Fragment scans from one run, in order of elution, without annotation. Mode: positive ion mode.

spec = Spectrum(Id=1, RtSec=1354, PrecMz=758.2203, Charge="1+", mz_values=[147.066, 149.045, 167.055, 207.032, 221.084, 223.063, 225.043, 239.095, 266.999, 281.051, 285.010, 295.102, 299.062, 324.986, 326.966, 341.018, 344.976, 355.070, 359.028, 400.984, 415.037, 429.088, 475.003, 503.108], intensity_values=[258, 400, 27, 141, 446, 29, 176, 81, 78, 1000, 70, 28, 391, 21, 140, 723, 100, 389, 311, 47, 460, 141, 63, 33])

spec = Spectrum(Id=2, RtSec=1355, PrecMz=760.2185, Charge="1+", mz_values=[147.066, 149.045, 150.044, 184.073, 207.032, 221.084, 222.085, 223.079, 225.043, 239.095, 266.999, 281.051, 282.051, 283.048, 285.009, 299.062, 300.062, 301.059, 326.965, 327.966, 341.017, 342.018, 343.015, 344.976, 355.070, 356.070, 357.067, 359.028, 360.029, 361.026, 415.037, 416.037, 417.035, 429.088, 430.089, 431.086], intensity_values=[370, 575, 74, 167, 158, 571, 163, 88, 214, 94, 83, 1000, 476, 271, 89, 418, 183, 126, 114, 68, 630, 395, 290, 66, 334, 228, 163, 269, 166, 114, 334, 314, 260, 87, 90, 85])

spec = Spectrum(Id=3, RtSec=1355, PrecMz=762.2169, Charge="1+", mz_values=[147.065, 149.045, 150.044, 151.041, 184.073, 207.032, 221.084, 222.085, 223.081, 225.043, 281.051, 282.051, 283.048, 284.049, 299.062, 300.062, 301.059, 328.963, 341.017, 342.018, 343.015, 344.015, 355.070, 356.070, 357.067, 358.068, 359.029, 360.029, 361.026, 362.026, 415.036, 416.037, 417.034, 418.034, 431.087, 638.584], intensity_values=[499, 726, 163, 193, 301, 170, 562, 320, 253, 226, 1000, 761, 777, 311, 368, 323, 326, 123, 475, 533, 667, 374, 243, 312, 358, 172, 172, 218, 283, 156, 182, 305, 421, 358, 125, 524])

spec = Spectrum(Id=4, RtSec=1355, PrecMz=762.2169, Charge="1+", mz_values=[184.043, 221.052, 223.044, 266.979, 281.033, 282.042, 283.028, 283.999, 285.001, 299.017, 300.029, 301.037, 302.100, 340.976, 341.981, 342.997, 344.022, 355.045, 356.050, 357.060, 358.073, 416.032, 416.999, 418.026, 429.080, 430.102, 431.076, 432.073, 433.020, 503.100, 504.107, 505.097, 506.083, 507.079, 638.579, 744.238], intensity_values=[50, 51, 46, 47, 807, 636, 859, 283, 105, 142, 123, 143, 47, 107, 110, 167, 83, 85, 121, 139, 86, 61, 99, 71, 203, 314, 531, 370, 189, 182, 434, 946, 887, 448, 1000, 68])

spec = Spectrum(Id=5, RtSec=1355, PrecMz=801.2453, mz_values=[184.020, 185.013, 782.620], intensity_values=[1000, 136, 241])

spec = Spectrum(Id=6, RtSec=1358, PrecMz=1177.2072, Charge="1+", mz_values=[536.118, 831.953, 865.020, 879.137, 892.908, 907.246, 952.980, 966.109, 967.086, 1039.069, 1040.091, 1041.074, 1054.081, 1055.113, 1071.026, 1128.951, 1129.624, 1142.465, 1143.126, 1143.873, 1145.202, 1160.502, 1161.250], intensity_values=[25, 23, 26, 28, 41, 26, 129, 27, 139, 26, 52, 410, 24, 163, 109, 485, 29, 186, 1000, 43, 76, 94, 57])

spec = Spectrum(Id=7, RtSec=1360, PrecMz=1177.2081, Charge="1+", mz_values=[630.952, 744.084, 831.185, 878.048, 951.999, 965.187, 966.162, 980.347, 1039.401, 1040.131, 1054.228, 1070.029, 1089.056, 1127.310, 1128.196, 1134.808, 1142.101, 1144.005, 1160.124], intensity_values=[21, 65, 21, 46, 111, 43, 75, 49, 112, 374, 158, 103, 22, 62, 247, 25, 1000, 114, 108])

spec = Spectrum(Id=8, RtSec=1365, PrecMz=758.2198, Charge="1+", mz_values=[95.085, 121.101, 147.066, 149.045, 167.055, 184.073, 207.032, 221.084, 223.065, 225.043, 239.095, 250.254, 262.253, 266.999, 281.051, 285.009, 299.062, 320.331, 326.966, 339.289, 340.293, 341.018, 344.977, 355.070, 359.028, 367.321, 368.323, 378.373, 400.985, 415.037, 418.308, 419.311, 429.088, 475.003, 598.591, 616.602], intensity_values=[38, 29, 272, 443, 25, 599, 123, 434, 26, 178, 87, 32, 207, 93, 1000, 69, 382, 32, 147, 300, 275, 700, 101, 338, 293, 73, 75, 64, 52, 410, 45, 52, 108, 55, 538, 224])

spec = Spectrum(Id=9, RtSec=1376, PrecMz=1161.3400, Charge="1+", mz_values=[267.915, 297.693, 341.047, 355.047, 356.263, 371.190, 424.239, 428.851, 429.995, 446.201, 503.025, 522.371, 555.008, 578.375, 641.718, 743.017, 910.765, 926.541, 1008.541, 1029.074, 1042.428, 1073.892, 1083.851, 1110.421, 1111.575, 1112.185, 1116.825, 1126.220, 1142.950, 1148.310], intensity_values=[148, 131, 171, 423, 245, 174, 93, 261, 256, 132, 92, 160, 129, 68, 214, 167, 147, 169, 267, 94, 220, 74, 258, 165, 1000, 593, 220, 909, 118, 251])

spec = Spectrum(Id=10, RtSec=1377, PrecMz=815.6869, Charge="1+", mz_values=[184.069, 185.031, 186.037, 796.700, 797.696], intensity_values=[1000, 201, 45, 145, 183])

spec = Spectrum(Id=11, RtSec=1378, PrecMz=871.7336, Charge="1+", mz_values=[98.006, 103.049, 141.964, 160.073, 170.892, 184.073, 210.065, 238.147, 346.795, 424.248, 436.525, 448.858, 481.080, 554.883, 599.781, 633.367, 687.528, 688.535], intensity_values=[59, 61, 63, 49, 52, 344, 81, 52, 58, 54, 80, 55, 52, 59, 57, 155, 83, 1000])

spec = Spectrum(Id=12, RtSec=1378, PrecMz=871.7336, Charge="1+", mz_values=[538.436, 633.471, 686.566, 687.797, 688.513, 689.245, 811.795, 812.614, 835.651, 836.620, 852.799, 853.670], intensity_values=[21, 65, 27, 117, 1000, 53, 41, 328, 52, 20, 26, 35])

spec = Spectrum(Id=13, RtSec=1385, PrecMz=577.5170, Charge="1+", mz_values=[121.070, 123.058, 125.091, 135.085, 137.107, 139.088, 149.111, 151.111, 153.156, 163.166, 165.119, 221.190, 239.194, 247.225, 265.236, 297.254, 313.236, 321.270, 503.544, 521.526], intensity_values=[38, 60, 20, 130, 73, 22, 85, 69, 21, 47, 75, 55, 461, 239, 1000, 27, 252, 158, 104, 22])

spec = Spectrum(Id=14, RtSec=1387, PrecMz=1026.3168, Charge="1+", mz_values=[237.098, 311.128, 681.162, 755.159, 976.413, 977.304, 978.050], intensity_values=[145, 27, 40, 89, 144, 1000, 129])

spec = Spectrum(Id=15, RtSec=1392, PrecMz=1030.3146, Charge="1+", mz_values=[163.061, 207.069, 209.065, 223.064, 237.079, 238.080, 239.076, 240.077, 311.098, 312.099], intensity_values=[53, 63, 24, 44, 1000, 376, 359, 69, 44, 27])

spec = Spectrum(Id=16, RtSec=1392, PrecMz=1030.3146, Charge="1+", mz_values=[237.016, 238.020, 239.003, 683.122, 757.183, 758.224, 759.119, 979.572, 980.262, 981.178], intensity_values=[105, 54, 42, 21, 39, 35, 45, 157, 712, 1000])

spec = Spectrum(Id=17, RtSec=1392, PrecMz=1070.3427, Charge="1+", mz_values=[462.439, 468.327, 680.563, 742.498, 788.550, 790.585, 887.732, 936.562, 937.602, 966.021, 980.557, 982.193, 1009.049, 1026.018, 1034.092, 1042.867, 1052.108, 1052.950], intensity_values=[548, 368, 156, 238, 265, 264, 214, 971, 1000, 439, 202, 455, 322, 153, 394, 407, 489, 342])

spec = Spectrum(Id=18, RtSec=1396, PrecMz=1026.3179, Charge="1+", mz_values=[237.012, 237.997, 311.007, 681.131, 682.129, 755.041, 756.230, 976.641, 977.326, 978.207], intensity_values=[167, 31, 27, 29, 31, 57, 71, 83, 510, 1000])

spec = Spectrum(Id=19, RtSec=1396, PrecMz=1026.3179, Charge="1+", mz_values=[237.040, 311.061, 681.118, 755.161, 976.394, 977.290], intensity_values=[130, 26, 45, 93, 139, 1000])

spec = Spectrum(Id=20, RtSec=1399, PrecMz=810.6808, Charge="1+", mz_values=[124.999, 146.982, 184.073, 185.077, 262.252, 263.256, 278.283, 626.583, 627.587, 750.576, 751.581, 810.669], intensity_values=[29, 82, 1000, 53, 36, 46, 28, 72, 510, 22, 232, 81])

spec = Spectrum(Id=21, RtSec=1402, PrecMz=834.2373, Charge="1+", mz_values=[147.066, 149.045, 207.032, 221.084, 222.085, 223.081, 225.043, 227.038, 239.095, 266.999, 267.999, 268.996, 281.051, 282.051, 283.048, 285.010, 287.006, 299.062, 300.062, 301.059, 326.964, 328.963, 341.017, 342.018, 343.015, 355.070, 356.070, 357.068, 359.028, 361.026, 400.984, 401.984, 402.983, 415.037, 416.036, 417.035], intensity_values=[270, 416, 135, 724, 168, 179, 182, 56, 151, 195, 62, 84, 693, 265, 254, 183, 58, 282, 96, 116, 74, 56, 311, 148, 202, 1000, 504, 649, 139, 72, 98, 67, 113, 232, 117, 225])

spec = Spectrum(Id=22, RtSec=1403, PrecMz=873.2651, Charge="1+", mz_values=[310.838, 505.508, 506.426, 519.448, 521.354, 538.569, 571.555, 597.427, 629.205, 667.630, 689.709, 690.635, 693.659, 731.745, 732.750, 748.576, 749.614, 783.329, 788.878, 795.793, 796.668, 798.407, 805.396, 812.695, 813.656, 814.735, 815.822, 826.860, 831.806, 837.822, 838.630, 842.825, 849.811, 854.746, 855.793, 856.626], intensity_values=[52, 63, 43, 33, 47, 56, 54, 38, 30, 42, 198, 128, 28, 32, 32, 46, 76, 31, 68, 33, 53, 45, 49, 538, 1000, 646, 46, 44, 46, 91, 43, 61, 59, 212, 217, 54])

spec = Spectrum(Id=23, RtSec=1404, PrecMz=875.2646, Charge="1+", mz_values=[100.899, 121.137, 130.853, 146.842, 182.061, 184.073, 198.827, 207.204, 237.837, 269.781, 274.703, 377.369, 430.998, 541.215, 610.844, 671.926, 691.604, 794.678, 815.590, 817.224, 852.806], intensity_values=[32, 37, 37, 48, 40, 1000, 40, 36, 35, 43, 41, 37, 35, 43, 38, 37, 91, 39, 88, 36, 44])

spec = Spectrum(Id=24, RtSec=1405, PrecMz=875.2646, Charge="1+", mz_values=[184.193, 564.412, 669.794, 691.663, 692.639, 733.861, 789.708, 795.522, 815.569, 816.607, 817.762, 825.670, 837.127, 838.822, 840.542, 856.632, 857.779, 870.742], intensity_values=[123, 35, 21, 45, 97, 22, 20, 25, 1000, 658, 27, 35, 23, 20, 46, 86, 38, 23])

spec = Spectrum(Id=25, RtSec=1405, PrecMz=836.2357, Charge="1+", mz_values=[146.982, 147.066, 149.045, 184.073, 207.033, 221.084, 222.086, 223.081, 225.043, 227.038, 239.095, 266.998, 268.995, 281.051, 282.051, 283.048, 284.049, 287.008, 299.062, 300.063, 301.058, 341.016, 342.016, 343.015, 355.070, 356.070, 357.067, 358.067, 359.063, 402.980, 417.034, 418.035, 652.600, 653.604, 776.593, 777.594], intensity_values=[105, 58, 90, 99, 27, 138, 66, 75, 37, 27, 29, 40, 36, 116, 68, 101, 28, 33, 44, 31, 44, 34, 35, 74, 129, 112, 207, 80, 77, 28, 55, 31, 1000, 75, 343, 40])

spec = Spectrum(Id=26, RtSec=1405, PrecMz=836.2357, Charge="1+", mz_values=[266.935, 269.018, 281.040, 282.013, 283.068, 355.044, 356.099, 357.078, 358.056, 359.073, 431.141, 432.092, 433.206, 505.099, 506.101, 507.215, 652.716, 653.656, 776.623, 777.629], intensity_values=[39, 27, 50, 25, 74, 154, 169, 294, 104, 79, 43, 31, 22, 42, 27, 32, 48, 29, 1000, 405])

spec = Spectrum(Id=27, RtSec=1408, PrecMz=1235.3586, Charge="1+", mz_values=[281.098, 300.926, 341.214, 356.050, 357.301, 373.169, 415.017, 429.122, 431.052, 497.120, 504.092, 521.251, 577.029, 618.567, 634.601, 772.819, 798.010, 821.879, 823.756, 835.594, 849.816, 851.030, 872.542, 884.703, 893.715, 926.827, 1127.289, 1147.039, 1151.957, 1173.615, 1185.781, 1186.766, 1187.421, 1200.382, 1201.287, 1218.120], intensity_values=[202, 102, 83, 174, 116, 67, 127, 151, 115, 73, 114, 57, 155, 115, 95, 53, 82, 99, 95, 397, 110, 73, 86, 54, 114, 403, 53, 137, 95, 62, 316, 178, 1000, 126, 115, 93])

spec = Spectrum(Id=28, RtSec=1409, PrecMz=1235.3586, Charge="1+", mz_values=[267.995, 355.008, 356.019, 356.829, 401.861, 429.033, 504.138, 519.122, 578.209, 589.504, 601.832, 636.638, 640.620, 735.535, 798.168, 816.598, 821.037, 821.648, 834.325, 835.210, 866.761, 912.656, 925.442, 926.233, 946.432, 990.688, 1072.950, 1093.739, 1119.281, 1150.845, 1186.273, 1199.082, 1200.442, 1214.770, 1217.996, 1226.972], intensity_values=[195, 100, 136, 99, 57, 132, 176, 87, 139, 75, 71, 141, 78, 84, 187, 94, 1000, 689, 590, 125, 66, 242, 81, 155, 111, 84, 66, 176, 77, 133, 484, 62, 288, 70, 97, 89])

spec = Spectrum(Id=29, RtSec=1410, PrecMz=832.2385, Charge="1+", mz_values=[125.000, 147.066, 149.045, 184.073, 185.076, 186.078, 207.032, 221.084, 225.043, 239.095, 266.999, 281.051, 285.010, 295.102, 299.062, 326.966, 341.018, 344.977, 355.070, 359.029, 400.984, 415.037, 418.995, 429.091, 460.952, 623.367], intensity_values=[30, 178, 273, 918, 69, 24, 94, 520, 139, 95, 169, 627, 165, 20, 241, 89, 323, 64, 1000, 148, 155, 243, 22, 58, 20, 21])

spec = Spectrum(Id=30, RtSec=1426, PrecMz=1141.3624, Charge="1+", mz_values=[581.341, 693.181, 725.549, 840.018, 875.540, 900.853, 914.599, 1039.831, 1057.599, 1078.617, 1081.843, 1084.612, 1089.099, 1094.162, 1094.812, 1098.036, 1125.367], intensity_values=[201, 200, 297, 239, 1000, 351, 94, 180, 265, 103, 121, 216, 414, 191, 352, 217, 281])

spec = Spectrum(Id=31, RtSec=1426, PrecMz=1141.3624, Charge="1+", mz_values=[408.138, 532.423, 538.313, 576.503, 759.393, 804.581, 813.725, 816.631, 820.611, 823.656, 837.778, 900.642, 901.869, 966.034, 984.390, 998.494, 1009.086, 1034.806, 1056.272, 1081.503, 1082.644, 1083.856, 1091.861, 1093.121, 1093.943, 1096.802, 1099.026, 1104.646, 1106.655, 1108.585, 1113.693, 1122.606, 1123.836, 1124.760], intensity_values=[128, 278, 223, 230, 209, 120, 85, 171, 217, 83, 351, 211, 168, 294, 70, 212, 72, 423, 386, 228, 56, 232, 252, 75, 127, 83, 107, 150, 108, 207, 165, 1000, 358, 124])

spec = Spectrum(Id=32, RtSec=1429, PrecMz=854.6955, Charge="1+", mz_values=[184.046, 185.054, 592.584, 671.732, 794.661, 795.643], intensity_values=[1000, 41, 34, 22, 86, 90])

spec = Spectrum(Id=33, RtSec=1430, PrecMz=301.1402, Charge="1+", mz_values=[83.089, 147.155, 158.817, 167.949, 171.020, 188.156, 189.118, 212.006, 213.145, 215.102, 218.262, 232.121, 239.728, 241.081, 242.235, 243.114, 245.034, 254.270, 259.112, 259.881, 283.206, 284.199, 292.956], intensity_values=[60, 71, 68, 54, 345, 115, 246, 54, 129, 34, 55, 53, 118, 147, 144, 122, 947, 53, 30, 312, 1000, 270, 117])

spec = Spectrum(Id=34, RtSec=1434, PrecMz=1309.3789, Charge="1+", mz_values=[267.253, 281.058, 298.692, 299.884, 324.959, 341.100, 355.113, 356.057, 357.169, 359.089, 429.147, 429.980, 446.087, 502.882, 505.178, 637.033, 695.451, 777.383, 866.500, 867.802, 918.548, 962.285, 1027.725, 1087.713, 1121.761, 1148.027, 1167.690, 1174.347, 1213.095, 1221.216, 1250.466, 1259.439, 1260.280, 1261.209, 1275.302, 1292.327], intensity_values=[69, 150, 97, 98, 68, 101, 285, 312, 299, 55, 408, 167, 139, 138, 174, 68, 64, 56, 69, 58, 100, 61, 57, 150, 55, 93, 121, 51, 79, 67, 135, 55, 133, 1000, 525, 82])

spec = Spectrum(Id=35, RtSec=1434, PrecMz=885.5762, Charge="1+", mz_values=[147.117, 191.107, 403.167, 435.193, 459.229, 495.266, 551.329, 552.333, 553.272, 607.391, 609.334, 610.339, 665.396, 666.401, 679.412, 680.416, 685.365, 741.429, 797.491, 798.494, 885.579], intensity_values=[5, 23, 6, 9, 25, 27, 30, 5, 10, 16, 33, 6, 71, 16, 102, 22, 7, 15, 24, 7, 1000])

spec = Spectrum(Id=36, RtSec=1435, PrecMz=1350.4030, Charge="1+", mz_values=[532.520, 685.371, 686.830, 687.490, 720.823, 766.763, 806.573, 810.694, 823.757, 835.360, 851.713, 926.546, 966.663, 1001.285, 1058.247, 1089.818, 1157.852, 1164.889, 1167.131, 1216.736, 1220.828, 1221.467, 1231.374, 1261.475, 1262.622, 1268.605, 1283.156, 1288.344, 1289.829, 1291.171, 1298.747, 1305.381, 1314.076, 1314.805, 1331.740, 1332.787], intensity_values=[190, 128, 292, 256, 150, 75, 246, 270, 259, 116, 167, 106, 114, 99, 72, 81, 83, 83, 115, 157, 296, 130, 89, 192, 89, 79, 274, 157, 116, 303, 107, 99, 69, 123, 1000, 717])

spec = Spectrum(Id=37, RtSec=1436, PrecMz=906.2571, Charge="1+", mz_values=[147.065, 149.045, 166.987, 167.058, 184.073, 207.032, 221.084, 225.043, 239.094, 266.999, 267.055, 281.051, 285.009, 287.359, 299.061, 324.984, 326.965, 341.017, 344.978, 355.070, 359.028, 400.983, 415.037, 418.996, 429.088, 475.007, 489.055, 603.202], intensity_values=[208, 333, 21, 27, 154, 201, 760, 246, 176, 172, 21, 651, 158, 23, 218, 32, 58, 1000, 49, 951, 338, 184, 183, 34, 307, 33, 30, 22])

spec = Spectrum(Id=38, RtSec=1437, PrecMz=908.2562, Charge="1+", mz_values=[147.066, 149.045, 207.033, 221.084, 222.085, 223.081, 225.043, 226.043, 239.095, 266.999, 281.051, 282.052, 283.049, 285.010, 287.007, 299.062, 300.062, 301.059, 341.018, 342.018, 343.016, 355.070, 356.071, 357.068, 359.028, 360.029, 361.026, 400.984, 401.985, 402.983, 415.037, 416.037, 417.035, 429.089, 430.090, 431.087], intensity_values=[324, 524, 284, 1000, 249, 193, 375, 82, 192, 238, 705, 246, 233, 215, 78, 288, 95, 97, 977, 456, 521, 941, 456, 523, 390, 189, 227, 177, 107, 145, 152, 101, 128, 245, 161, 220])

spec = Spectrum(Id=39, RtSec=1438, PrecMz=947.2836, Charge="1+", mz_values=[134.105, 149.956, 184.073, 228.170, 255.214, 264.756, 279.979, 293.827, 307.989, 378.362, 413.382, 418.366, 464.821, 496.292, 510.986, 513.242, 515.626, 534.968, 608.831, 616.665, 649.313, 650.317, 708.390, 709.391, 889.617, 928.570, 929.573], intensity_values=[90, 102, 1000, 86, 92, 89, 94, 91, 91, 115, 84, 105, 87, 97, 93, 92, 95, 97, 86, 120, 367, 203, 385, 311, 202, 217, 214])

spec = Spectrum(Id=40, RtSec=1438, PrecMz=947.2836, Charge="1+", mz_values=[548.512, 597.551, 633.456, 634.555, 635.443, 649.385, 708.442, 709.432, 764.811, 816.616, 828.612, 837.758, 838.837, 855.983, 857.632, 864.865, 865.899, 872.692, 873.704, 884.725, 885.564, 886.745, 887.707, 888.732, 889.814, 897.738, 907.911, 908.914, 910.602, 911.749, 912.887, 927.916, 928.735, 929.747, 930.837, 945.748], intensity_values=[38, 45, 65, 95, 72, 88, 1000, 556, 84, 41, 50, 179, 56, 39, 80, 55, 71, 108, 58, 139, 62, 253, 320, 80, 126, 43, 40, 58, 45, 193, 64, 82, 270, 369, 87, 617])

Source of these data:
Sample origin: Homo sapiens
Preparation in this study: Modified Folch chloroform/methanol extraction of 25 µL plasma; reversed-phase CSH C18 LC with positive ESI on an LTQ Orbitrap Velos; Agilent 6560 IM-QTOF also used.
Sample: method: LC-MS positive mode, Orbitrap Velos, CSH column; extract: modified Folch chloroform/methanol; material: plasma
Data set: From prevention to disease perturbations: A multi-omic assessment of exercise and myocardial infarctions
